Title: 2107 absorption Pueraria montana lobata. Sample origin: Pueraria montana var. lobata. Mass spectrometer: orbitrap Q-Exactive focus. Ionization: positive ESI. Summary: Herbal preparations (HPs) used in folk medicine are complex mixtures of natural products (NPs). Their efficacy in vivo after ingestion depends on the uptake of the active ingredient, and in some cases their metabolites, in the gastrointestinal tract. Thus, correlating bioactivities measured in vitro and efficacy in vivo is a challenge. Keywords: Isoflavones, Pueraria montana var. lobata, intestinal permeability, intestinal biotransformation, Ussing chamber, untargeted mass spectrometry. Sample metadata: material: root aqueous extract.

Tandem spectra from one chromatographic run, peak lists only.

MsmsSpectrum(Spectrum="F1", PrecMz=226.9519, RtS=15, m_z=np.array([74.954, 90.977, 158.964, 226.954]), relInt=np.array([56, 1000, 121, 99]))

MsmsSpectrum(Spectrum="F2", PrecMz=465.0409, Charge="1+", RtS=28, m_z=np.array([54.019, 107.965, 122.925, 156.156, 178.951, 238.972, 298.993, 381.079, 419.035]), relInt=np.array([45, 49, 767, 61, 112, 125, 252, 1000, 110]))

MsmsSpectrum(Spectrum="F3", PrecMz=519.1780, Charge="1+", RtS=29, m_z=np.array([61.041, 74.024, 91.051, 117.030, 134.056, 177.062]), relInt=np.array([1000, 77, 21, 162, 399, 913]))

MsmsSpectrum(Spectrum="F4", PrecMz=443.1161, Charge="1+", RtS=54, m_z=np.array([52.967, 91.969, 132.943, 213.268, 304.300, 311.071, 317.084, 384.208, 443.116]), relInt=np.array([61, 120, 54, 63, 65, 63, 133, 59, 1000]))

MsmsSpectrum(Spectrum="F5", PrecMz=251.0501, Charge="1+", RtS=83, m_z=np.array([62.983, 102.977, 118.972, 120.987, 161.055, 175.034, 177.050, 189.050, 205.043, 251.050]), relInt=np.array([357, 47, 163, 186, 137, 1000, 61, 86, 31, 254]))

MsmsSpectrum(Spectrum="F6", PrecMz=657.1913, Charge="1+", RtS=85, m_z=np.array([56.966, 74.976, 114.971, 132.981, 143.038, 150.992, 161.049, 169.002, 179.059, 190.986, 208.997, 219.055, 263.044, 281.054, 321.049, 339.059, 375.097, 451.112]), relInt=np.array([100, 73, 85, 241, 101, 354, 337, 140, 90, 79, 264, 124, 628, 185, 326, 129, 75, 1000]))

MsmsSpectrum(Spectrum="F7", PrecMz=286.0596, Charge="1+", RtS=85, m_z=np.array([56.966, 74.976, 82.941, 86.976, 114.971, 132.981, 143.038, 150.991, 161.049, 169.002, 179.059, 205.039, 219.055, 223.049, 237.065, 245.032, 263.043, 281.054]), relInt=np.array([1000, 286, 51, 195, 105, 421, 258, 843, 987, 295, 383, 114, 127, 74, 56, 73, 507, 191]))

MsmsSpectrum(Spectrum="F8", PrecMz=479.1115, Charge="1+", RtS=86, m_z=np.array([62.983, 67.916, 74.938, 99.903, 114.153, 120.987, 175.034, 197.016, 211.031, 215.027, 217.043, 251.051, 273.031, 292.862, 362.176, 479.115]), relInt=np.array([193, 46, 42, 43, 47, 108, 262, 58, 398, 74, 78, 91, 1000, 51, 49, 97]))

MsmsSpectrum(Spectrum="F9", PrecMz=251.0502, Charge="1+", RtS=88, m_z=np.array([62.983, 102.977, 118.972, 120.987, 161.055, 175.034, 177.049, 189.049, 205.045, 251.050]), relInt=np.array([335, 47, 154, 186, 116, 1000, 51, 103, 46, 298]))

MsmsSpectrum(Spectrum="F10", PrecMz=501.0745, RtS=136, m_z=np.array([91.962, 210.082, 329.035, 341.034, 353.033, 357.029, 365.032, 369.030, 371.043, 375.039, 381.030, 383.044, 395.043, 401.053, 425.057, 455.065, 473.076, 501.073]), relInt=np.array([69, 37, 70, 52, 216, 84, 47, 65, 302, 58, 77, 112, 58, 45, 49, 578, 1000, 232]))

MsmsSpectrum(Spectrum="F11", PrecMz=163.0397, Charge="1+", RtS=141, m_z=np.array([95.050, 133.029, 135.044, 154.945, 163.040]), relInt=np.array([61, 153, 127, 24, 1000]))

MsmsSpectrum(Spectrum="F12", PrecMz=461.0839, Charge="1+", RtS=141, m_z=np.array([50.977, 336.107, 341.040, 370.757, 461.083]), relInt=np.array([37, 50, 593, 48, 1000]))
